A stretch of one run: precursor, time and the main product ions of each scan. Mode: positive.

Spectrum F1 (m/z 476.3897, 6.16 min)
| m/z | Rel. Int. % |
| :--- | :--- |
| 107.0895 | 59.8 |
| 124.9991 | 57.7 |
| 135.1139 | 51.5 |
| 143.0860 | 100.0 |
| 144.1039 | 65.0 |
| 152.0340 | 58.7 |
| 161.1345 | 48.5 |
| 162.1159 | 51.5 |
| 201.0413 | 50.5 |
| 228.9579 | 59.8 |
| 271.8201 | 51.5 |
| 276.3257 | 65.0 |
| 281.1784 | 49.5 |
| 303.0517 | 56.7 |
| 305.2445 | 49.5 |
| 336.1755 | 56.7 |
| 343.2884 | 59.8 |
| 405.1788 | 53.6 |
| 407.2037 | 63.9 |
| 420.9431 | 47.4 |
| 435.8902 | 47.4 |
| 459.2814 | 50.5 |

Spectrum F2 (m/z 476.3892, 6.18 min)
| m/z | Rel. Int. % |
| :--- | :--- |
| 145.1064 | 50.0 |
| 147.0589 | 50.0 |
| 151.1473 | 68.1 |
| 161.0967 | 51.1 |
| 166.0890 | 60.7 |
| 214.9522 | 59.6 |
| 218.0639 | 59.6 |
| 240.1236 | 55.3 |
| 241.0525 | 59.6 |
| 247.9020 | 54.3 |
| 321.8530 | 53.2 |
| 323.2286 | 55.3 |
| 396.8803 | 54.3 |
| 401.8420 | 51.1 |
| 405.1620 | 55.3 |
| 409.2899 | 100.0 |
| 411.2282 | 51.1 |
| 415.2522 | 57.5 |
| 417.1679 | 64.9 |
| 449.8145 | 58.5 |
| 472.8272 | 51.1 |
| 473.3218 | 55.3 |

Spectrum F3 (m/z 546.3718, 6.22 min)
| m/z | Rel. Int. % |
| :--- | :--- |
| 104.1108 | 14.6 |
| 144.8643 | 17.8 |
| 146.9834 | 17.5 |
| 176.0300 | 14.6 |
| 183.1104 | 15.6 |
| 184.0691 | 18.2 |
| 188.1110 | 19.5 |
| 240.1512 | 16.9 |
| 336.9811 | 21.4 |
| 341.3053 | 36.7 |
| 400.9727 | 15.3 |
| 450.7344 | 24.3 |
| 454.3445 | 15.3 |
| 459.3211 | 27.3 |
| 487.2737 | 100.0 |
| 488.2296 | 16.6 |
| 493.3731 | 15.6 |
| 522.4689 | 15.3 |
| 523.8659 | 16.9 |
| 533.2192 | 16.9 |
| 543.3599 | 18.8 |
| 544.3295 | 28.9 |

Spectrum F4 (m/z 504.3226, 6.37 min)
| m/z | Rel. Int. % |
| :--- | :--- |
| 155.0638 | 37.8 |
| 195.0049 | 54.5 |
| 201.1176 | 41.3 |
| 209.1180 | 41.3 |
| 235.1128 | 72.7 |
| 243.1172 | 40.6 |
| 247.2134 | 42.6 |
| 250.0555 | 36.4 |
| 303.1073 | 35.7 |
| 341.3026 | 57.3 |
| 353.8331 | 38.5 |
| 359.2122 | 36.4 |
| 381.3075 | 44.1 |
| 389.8491 | 35.0 |
| 417.9160 | 42.0 |
| 429.1793 | 42.0 |
| 435.0144 | 48.2 |
| 443.2425 | 100.0 |
| 445.2692 | 39.9 |
| 461.2589 | 42.6 |
| 462.2693 | 72.7 |
| 475.8690 | 34.3 |

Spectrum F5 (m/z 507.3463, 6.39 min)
| m/z | Rel. Int. % |
| :--- | :--- |
| 95.0834 | 9.3 |
| 121.1019 | 5.5 |
| 170.0635 | 7.3 |
| 247.0632 | 5.8 |
| 255.1538 | 6.3 |
| 266.9159 | 5.7 |
| 299.2266 | 5.8 |
| 310.7330 | 7.2 |
| 339.2883 | 100.0 |
| 341.3009 | 5.4 |
| 367.3232 | 9.9 |
| 400.3439 | 5.6 |
| 417.2085 | 6.5 |
| 419.2519 | 16.7 |
| 430.0823 | 6.0 |
| 458.1523 | 5.7 |
| 462.2724 | 8.5 |
| 475.2795 | 14.5 |
| 482.7899 | 6.7 |
| 504.3028 | 7.9 |
| 505.3150 | 14.3 |
| 505.8197 | 7.9 |

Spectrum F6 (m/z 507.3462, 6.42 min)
| m/z | Rel. Int. % |
| :--- | :--- |
| 142.0622 | 25.8 |
| 155.0723 | 21.4 |
| 158.9725 | 21.4 |
| 173.0166 | 20.2 |
| 188.7802 | 28.6 |
| 201.1118 | 21.8 |
| 228.2089 | 23.0 |
| 243.1236 | 20.6 |
| 247.0600 | 21.0 |
| 255.0888 | 26.6 |
| 335.3908 | 20.6 |
| 339.2891 | 100.0 |
| 367.3192 | 31.3 |
| 376.2334 | 21.4 |
| 419.2540 | 36.5 |
| 422.2117 | 22.2 |
| 429.3713 | 21.4 |
| 434.7611 | 31.8 |
| 444.4843 | 21.4 |
| 451.0726 | 30.9 |
| 479.5735 | 24.2 |
| 504.4200 | 21.8 |

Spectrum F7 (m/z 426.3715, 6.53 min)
| m/z | Rel. Int. % |
| :--- | :--- |
| 104.1069 | 46.2 |
| 156.9697 | 49.6 |
| 187.1057 | 50.4 |
| 218.7755 | 61.4 |
| 224.2651 | 43.7 |
| 241.1451 | 40.3 |
| 275.0407 | 40.3 |
| 288.9373 | 53.8 |
| 291.3298 | 52.1 |
| 296.2538 | 47.1 |
| 316.7765 | 44.6 |
| 321.2929 | 50.4 |
| 356.1231 | 51.3 |
| 360.8542 | 42.0 |
| 367.2464 | 41.2 |
| 379.6796 | 45.4 |
| 384.1936 | 100.0 |
| 404.1247 | 47.9 |
| 405.3511 | 43.7 |
| 408.2281 | 41.2 |
| 423.3057 | 45.4 |
| 424.2559 | 52.9 |

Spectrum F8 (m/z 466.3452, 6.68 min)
| m/z | Rel. Int. % |
| :--- | :--- |
| 138.0574 | 32.0 |
| 142.0243 | 27.2 |
| 184.0772 | 23.2 |
| 207.0746 | 22.8 |
| 213.1070 | 21.5 |
| 224.0536 | 21.9 |
| 258.8969 | 27.2 |
| 261.0075 | 25.0 |
| 270.2153 | 25.0 |
| 294.3176 | 100.0 |
| 295.3139 | 27.6 |
| 323.1607 | 22.4 |
| 359.1255 | 21.0 |
| 369.3770 | 23.7 |
| 392.2906 | 28.9 |
| 393.3490 | 30.7 |
| 403.7146 | 31.1 |
| 418.8560 | 22.4 |
| 431.1846 | 21.5 |
| 448.3212 | 47.8 |
| 463.2910 | 32.0 |
| 464.3053 | 29.4 |

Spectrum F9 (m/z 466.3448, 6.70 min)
| m/z | Rel. Int. % |
| :--- | :--- |
| 142.0290 | 12.1 |
| 165.9992 | 11.6 |
| 173.0444 | 14.3 |
| 198.0512 | 13.0 |
| 265.9579 | 12.5 |
| 294.3146 | 100.0 |
| 295.3140 | 15.9 |
| 301.6818 | 16.3 |
| 312.3229 | 38.6 |
| 361.7731 | 12.5 |
| 386.8067 | 14.5 |
| 392.2961 | 13.6 |
| 413.0876 | 12.3 |
| 417.2247 | 14.1 |
| 422.0295 | 13.4 |
| 423.2867 | 19.9 |
| 433.7703 | 12.7 |
| 437.1787 | 13.2 |
| 448.3160 | 32.8 |
| 449.3261 | 16.1 |
| 463.3062 | 26.6 |
| 464.3064 | 21.2 |

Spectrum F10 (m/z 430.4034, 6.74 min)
| m/z | Rel. Int. % |
| :--- | :--- |
| 157.0395 | 12.0 |
| 197.1004 | 12.4 |
| 226.9512 | 23.9 |
| 250.0934 | 11.2 |
| 257.1520 | 10.5 |
| 284.6854 | 14.6 |
| 295.1640 | 16.0 |
| 298.3737 | 14.2 |
| 311.1574 | 13.0 |
| 311.2953 | 100.0 |
| 312.2976 | 37.1 |
| 369.2048 | 10.8 |
| 397.2331 | 12.4 |
| 411.0265 | 11.0 |
| 411.3815 | 10.7 |
| 414.0773 | 10.5 |
| 414.3081 | 15.8 |
| 418.5139 | 10.5 |
| 426.7427 | 11.2 |
| 427.2484 | 13.6 |
| 427.3621 | 29.6 |
| 428.3722 | 34.5 |

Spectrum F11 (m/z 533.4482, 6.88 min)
| m/z | Rel. Int. % |
| :--- | :--- |
| 117.0899 | 33.1 |
| 207.0890 | 33.1 |
| 223.1077 | 34.9 |
| 249.1204 | 60.3 |
| 267.1370 | 38.5 |
| 281.1518 | 33.1 |
| 292.2440 | 42.6 |
| 359.6875 | 34.9 |
| 400.3568 | 39.6 |
| 428.8826 | 35.5 |
| 465.7036 | 44.4 |
| 465.8109 | 34.3 |
| 485.5041 | 37.9 |
| 489.4092 | 45.0 |
| 492.2563 | 32.5 |
| 493.2322 | 32.5 |
| 498.5041 | 39.0 |
| 514.2080 | 32.5 |
| 523.9257 | 36.7 |
| 530.3463 | 53.3 |
| 531.2655 | 34.3 |
| 531.3525 | 100.0 |

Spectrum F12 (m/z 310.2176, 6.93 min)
| m/z | Rel. Int. % |
| :--- | :--- |
| 103.9446 | 54.7 |
| 135.0539 | 62.7 |
| 152.9259 | 70.7 |
| 159.9776 | 54.7 |
| 160.9781 | 60.0 |
| 162.9683 | 80.0 |
| 177.1142 | 90.7 |
| 183.1538 | 76.0 |
| 185.1652 | 62.7 |
| 196.0184 | 65.3 |
| 211.1773 | 56.0 |
| 221.1488 | 100.0 |
| 222.1520 | 69.3 |
| 255.1240 | 65.3 |
| 257.1235 | 50.7 |
| 267.1599 | 66.7 |
| 270.9224 | 48.0 |
| 277.0294 | 64.0 |
| 278.0450 | 56.0 |
| 293.2483 | 78.7 |

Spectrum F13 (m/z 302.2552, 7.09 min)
| m/z | Rel. Int. % |
| :--- | :--- |
| 111.1188 | 52.3 |
| 133.0798 | 27.7 |
| 173.1179 | 31.8 |
| 176.8813 | 28.8 |
| 189.8151 | 26.5 |
| 240.0807 | 31.2 |
| 246.0482 | 32.9 |
| 257.9504 | 29.4 |
| 258.3020 | 31.2 |
| 268.2178 | 27.0 |
| 268.7394 | 29.4 |
| 271.8204 | 29.4 |
| 280.8632 | 36.5 |
| 281.0319 | 28.8 |
| 281.9131 | 32.3 |
| 282.1637 | 31.2 |
| 282.2760 | 100.0 |
| 286.9257 | 29.4 |
| 293.9267 | 27.7 |
| 299.7433 | 37.7 |
| 300.1567 | 29.4 |
| 300.2909 | 75.3 |

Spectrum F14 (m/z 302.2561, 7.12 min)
| m/z | Rel. Int. % |
| :--- | :--- |
| 127.8782 | 41.8 |
| 133.8658 | 39.2 |
| 212.8835 | 41.2 |
| 239.0706 | 45.1 |
| 244.2912 | 41.8 |
| 270.0880 | 41.2 |
| 280.8751 | 52.9 |
| 282.2811 | 47.0 |
| 283.2797 | 75.8 |
| 289.7159 | 47.7 |
| 299.2334 | 88.2 |
| 299.7350 | 100.0 |
| 300.2222 | 56.8 |

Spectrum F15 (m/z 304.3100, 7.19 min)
| m/z | Rel. Int. % |
| :--- | :--- |
| 96.9902 | 26.4 |
| 111.1146 | 16.9 |
| 139.9362 | 18.0 |
| 150.1804 | 19.9 |
| 157.8934 | 16.9 |
| 158.9752 | 23.0 |
| 167.8191 | 19.2 |
| 179.2307 | 16.5 |
| 187.8304 | 21.4 |
| 190.8718 | 18.8 |
| 203.1797 | 17.2 |
| 218.0876 | 18.8 |
| 228.2663 | 18.0 |
| 260.8727 | 18.4 |
| 270.9322 | 19.2 |
| 275.0401 | 28.0 |
| 281.9030 | 19.9 |
| 302.0900 | 18.8 |
| 302.1458 | 20.7 |
| 302.2435 | 100.0 |
| 302.3044 | 20.3 |
| 302.6815 | 18.0 |

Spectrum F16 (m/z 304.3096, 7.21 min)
| m/z | Rel. Int. % |
| :--- | :--- |
| 111.1147 | 46.3 |
| 155.0639 | 33.9 |
| 158.9738 | 55.4 |
| 161.1499 | 44.6 |
| 179.9826 | 38.0 |
| 219.9042 | 32.2 |
| 236.1727 | 41.3 |
| 237.8756 | 35.5 |
| 239.2338 | 38.0 |
| 253.9497 | 38.0 |
| 269.1277 | 39.7 |
| 273.0748 | 46.3 |
| 275.0392 | 44.6 |
| 276.9712 | 45.5 |
| 279.9192 | 43.0 |
| 289.2523 | 48.8 |
| 291.1671 | 38.8 |
| 299.1133 | 37.2 |
| 301.9518 | 57.0 |
| 302.1396 | 37.2 |
| 302.2449 | 100.0 |
| 302.2976 | 33.1 |

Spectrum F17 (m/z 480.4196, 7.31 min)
| m/z | Rel. Int. % |
| :--- | :--- |
| 107.0052 | 49.5 |
| 127.0539 | 58.9 |
| 127.1526 | 62.1 |
| 163.0698 | 60.0 |
| 208.0980 | 58.9 |
| 255.1653 | 51.6 |
| 304.2896 | 54.7 |
| 310.8454 | 57.9 |
| 365.2630 | 51.6 |
| 394.9843 | 65.3 |
| 414.7742 | 51.6 |
| 419.3367 | 52.6 |
| 432.3009 | 51.6 |
| 441.1327 | 57.9 |
| 441.2943 | 54.7 |
| 445.7523 | 52.6 |
| 454.2772 | 60.0 |
| 456.0089 | 62.1 |
| 461.6767 | 54.7 |
| 477.2242 | 76.8 |
| 477.2950 | 68.4 |
| 478.3316 | 100.0 |

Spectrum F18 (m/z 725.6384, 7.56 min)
| m/z | Rel. Int. % |
| :--- | :--- |
| 96.0034 | 4.5 |
| 256.2090 | 4.1 |
| 374.3022 | 100.0 |
| 374.3561 | 4.2 |
| 375.3071 | 20.8 |
| 376.3092 | 4.3 |
| 417.0996 | 4.0 |

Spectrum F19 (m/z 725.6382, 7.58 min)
| m/z | Rel. Int. % |
| :--- | :--- |
| 158.9577 | 5.7 |
| 184.0694 | 10.6 |
| 199.1309 | 9.7 |
| 218.0907 | 6.3 |
| 239.2339 | 6.3 |
| 260.0541 | 5.5 |
| 277.2131 | 6.3 |
| 282.7624 | 6.3 |
| 287.2697 | 7.4 |
| 307.2225 | 5.6 |
| 344.9793 | 5.5 |
| 370.3799 | 6.1 |
| 374.0454 | 5.6 |
| 374.3018 | 100.0 |
| 375.3059 | 20.0 |
| 376.3267 | 5.7 |
| 387.2653 | 5.3 |
| 448.3270 | 5.8 |
| 566.9568 | 5.6 |
| 599.4607 | 5.5 |
| 653.4703 | 6.0 |
| 723.5607 | 6.7 |

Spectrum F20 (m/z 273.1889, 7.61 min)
| m/z | Rel. Int. % |
| :--- | :--- |
| 103.0764 | 20.0 |
| 109.1002 | 16.0 |
| 110.1041 | 19.1 |
| 125.0927 | 16.9 |
| 152.8546 | 17.8 |
| 158.9740 | 43.1 |
| 172.1456 | 13.8 |
| 195.1365 | 14.5 |
| 196.1327 | 14.2 |
| 211.2034 | 28.6 |
| 212.2080 | 16.3 |
| 217.0812 | 15.7 |
| 229.2193 | 54.2 |
| 230.2175 | 100.0 |
| 231.2231 | 15.7 |
| 236.0841 | 15.4 |
| 247.2262 | 30.5 |
| 248.2386 | 35.4 |
| 253.1420 | 14.5 |
| 269.1865 | 20.3 |
| 271.0744 | 17.8 |
| 271.1299 | 17.2 |

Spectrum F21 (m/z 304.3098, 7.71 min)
| m/z | Rel. Int. % |
| :--- | :--- |
| 101.0024 | 47.6 |
| 129.0667 | 40.6 |
| 133.1418 | 32.8 |
| 158.9736 | 66.4 |
| 185.1733 | 32.0 |
| 187.1440 | 46.1 |
| 204.9389 | 32.8 |
| 208.8737 | 48.4 |
| 209.8351 | 47.6 |
| 209.8726 | 38.3 |
| 219.2379 | 34.4 |
| 221.9742 | 53.9 |
| 257.1906 | 82.0 |
| 261.0688 | 36.7 |
| 263.8955 | 43.7 |
| 263.9343 | 35.1 |
| 270.0488 | 38.3 |
| 275.0397 | 100.0 |
| 276.0450 | 38.3 |
| 277.0639 | 32.0 |
| 284.2864 | 39.8 |
| 289.1744 | 32.0 |

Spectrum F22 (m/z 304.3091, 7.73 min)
| m/z | Rel. Int. % |
| :--- | :--- |
| 131.9918 | 64.3 |
| 142.1168 | 56.3 |
| 158.9741 | 64.3 |
| 170.9520 | 58.6 |
| 184.1756 | 62.1 |
| 190.8662 | 58.6 |
| 196.0461 | 73.6 |
| 202.1317 | 80.5 |
| 212.1642 | 62.1 |
| 219.0611 | 59.8 |
| 239.1844 | 71.2 |
| 245.8671 | 60.9 |
| 253.2082 | 58.6 |
| 254.9841 | 72.4 |
| 261.1908 | 58.6 |
| 267.8985 | 58.6 |
| 276.8253 | 59.8 |
| 282.9126 | 56.3 |
| 285.1960 | 60.9 |
| 302.1276 | 82.7 |
| 302.2086 | 57.4 |
| 302.2455 | 100.0 |

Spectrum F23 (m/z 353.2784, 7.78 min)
| m/z | Rel. Int. % |
| :--- | :--- |
| 112.0223 | 29.5 |
| 125.1281 | 29.5 |
| 139.1113 | 29.5 |
| 145.0273 | 33.1 |
| 165.1647 | 29.5 |
| 198.1940 | 28.9 |
| 206.0909 | 27.7 |
| 209.9530 | 33.8 |
| 214.8851 | 30.1 |
| 221.9946 | 30.1 |
| 288.6938 | 32.5 |
| 319.2634 | 27.7 |
| 323.1534 | 36.2 |
| 331.2973 | 33.1 |
| 331.3299 | 30.1 |
| 332.2939 | 30.7 |
| 335.2852 | 36.8 |
| 336.3169 | 27.7 |
| 338.3389 | 100.0 |
| 339.3409 | 27.7 |
| 351.2497 | 28.3 |
| 351.3263 | 28.9 |

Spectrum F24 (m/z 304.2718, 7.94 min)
| m/z | Rel. Int. % |
| :--- | :--- |
| 121.1153 | 71.7 |
| 133.1350 | 100.0 |
| 135.1187 | 85.1 |
| 151.9754 | 66.2 |
| 163.1513 | 85.1 |
| 182.1994 | 78.4 |
| 195.8181 | 67.6 |
| 201.0812 | 71.7 |
| 208.8393 | 66.2 |
| 210.7816 | 64.9 |
| 210.9665 | 79.8 |
| 220.0341 | 68.9 |
| 254.1433 | 67.6 |
| 257.8356 | 77.0 |
| 265.3034 | 82.5 |
| 265.9194 | 68.9 |
| 272.9369 | 73.0 |
| 288.6843 | 87.9 |
| 294.9237 | 64.9 |
| 300.2811 | 64.9 |
| 301.7860 | 64.9 |
| 302.2600 | 66.2 |

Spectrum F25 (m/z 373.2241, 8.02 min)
| m/z | Rel. Int. % |
| :--- | :--- |
| 109.0980 | 65.2 |
| 129.0824 | 59.7 |
| 135.9107 | 70.8 |
| 141.0185 | 61.1 |
| 249.9267 | 81.9 |
| 252.0478 | 100.0 |
| 255.2352 | 69.4 |
| 278.7686 | 90.2 |
| 286.8346 | 65.2 |
| 299.8087 | 59.7 |
| 302.2179 | 72.2 |
| 305.2552 | 80.5 |
| 312.3063 | 66.6 |
| 325.3246 | 73.6 |
| 329.2043 | 69.4 |
| 330.2497 | 91.6 |
| 341.6614 | 55.6 |
| 352.3640 | 63.9 |
| 355.2717 | 70.8 |
| 360.0688 | 61.1 |
| 371.1803 | 65.2 |
| 371.3029 | 63.9 |

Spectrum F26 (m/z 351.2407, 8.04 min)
| m/z | Rel. Int. % |
| :--- | :--- |
| 123.9449 | 64.9 |
| 141.9699 | 71.6 |
| 195.0919 | 62.2 |
| 196.0173 | 71.6 |
| 224.0478 | 63.5 |
| 239.2399 | 63.5 |
| 255.1240 | 60.8 |
| 265.1897 | 66.2 |
| 282.2806 | 100.0 |
| 285.8819 | 73.0 |
| 294.1757 | 67.6 |
| 311.1500 | 75.7 |
| 317.2868 | 89.2 |
| 328.1584 | 71.6 |
| 329.2513 | 70.3 |
| 334.2700 | 97.3 |
| 335.2892 | 63.5 |
| 339.2424 | 79.7 |
| 347.0180 | 77.0 |
| 348.7918 | 67.6 |
| 349.1449 | 77.0 |
| 349.1813 | 93.3 |

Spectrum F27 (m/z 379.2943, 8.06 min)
| m/z | Rel. Int. % |
| :--- | :--- |
| 146.0043 | 32.4 |
| 147.1146 | 29.5 |
| 235.0489 | 29.5 |
| 288.7484 | 29.0 |
| 293.1784 | 68.2 |
| 295.7749 | 29.5 |
| 299.1994 | 29.5 |
| 311.1910 | 100.0 |
| 311.2315 | 29.0 |
| 312.1939 | 50.0 |
| 314.1726 | 47.7 |
| 317.2019 | 29.0 |
| 317.2586 | 45.5 |
| 322.2175 | 36.4 |
| 329.8473 | 29.0 |
| 337.2667 | 38.6 |
| 337.7418 | 38.6 |
| 352.0468 | 28.4 |
| 359.1748 | 31.2 |
| 363.3267 | 32.4 |
| 376.3165 | 51.1 |
| 377.3202 | 90.9 |

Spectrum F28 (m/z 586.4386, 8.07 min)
| m/z | Rel. Int. % |
| :--- | :--- |
| 104.1110 | 8.8 |
| 152.0930 | 5.3 |
| 156.9898 | 6.2 |
| 173.0787 | 6.6 |
| 228.1972 | 6.0 |
| 261.0495 | 4.9 |
| 293.1837 | 4.9 |
| 303.1456 | 7.3 |
| 303.8249 | 5.0 |
| 304.2624 | 100.0 |
| 305.2605 | 13.6 |
| 306.2687 | 8.0 |
| 318.2338 | 5.5 |
| 322.2318 | 6.8 |
| 399.0238 | 5.2 |
| 483.3331 | 5.2 |
| 485.3336 | 6.5 |
| 525.3068 | 4.9 |
| 527.3374 | 5.0 |
| 567.4161 | 5.0 |
| 569.8640 | 6.4 |
| 584.4081 | 6.1 |

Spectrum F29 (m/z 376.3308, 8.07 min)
| m/z | Rel. Int. % |
| :--- | :--- |
| 135.1140 | 77.6 |
| 163.1436 | 76.1 |
| 164.0520 | 62.7 |
| 186.1872 | 68.7 |
| 213.1798 | 64.2 |
| 225.0197 | 76.1 |
| 227.1945 | 64.2 |
| 239.0769 | 98.5 |
| 265.2580 | 74.6 |
| 282.8057 | 74.6 |
| 292.9861 | 67.2 |
| 294.1792 | 58.2 |
| 309.1047 | 58.2 |
| 313.1649 | 79.1 |
| 313.1895 | 100.0 |
| 318.2551 | 64.2 |
| 339.2951 | 77.6 |
| 341.2829 | 83.6 |
| 344.2073 | 74.6 |
| 357.1455 | 61.2 |
| 357.3072 | 62.7 |
| 374.3017 | 97.0 |

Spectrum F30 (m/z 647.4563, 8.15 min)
| m/z | Rel. Int. % |
| :--- | :--- |
| 343.1943 | 100.0 |
| 344.1978 | 20.7 |
| 361.2053 | 15.3 |
| 362.2065 | 4.7 |

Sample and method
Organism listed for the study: Homo sapiens
Mass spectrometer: maXis
Preparation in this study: Samples extracted with ethyl acetate or methanol; analysed by LC-MS/MS on a maXis qTOF instrument.
Study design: Tandem MS dataset of lung samples from cystic fibrosis patients, extracted with ethyl acetate or methanol. The design compares the two extraction solvents across samples.
Clinical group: cystic fibrosis
Extract: methanol
Study: Lung cysticFibrosis tandemMS
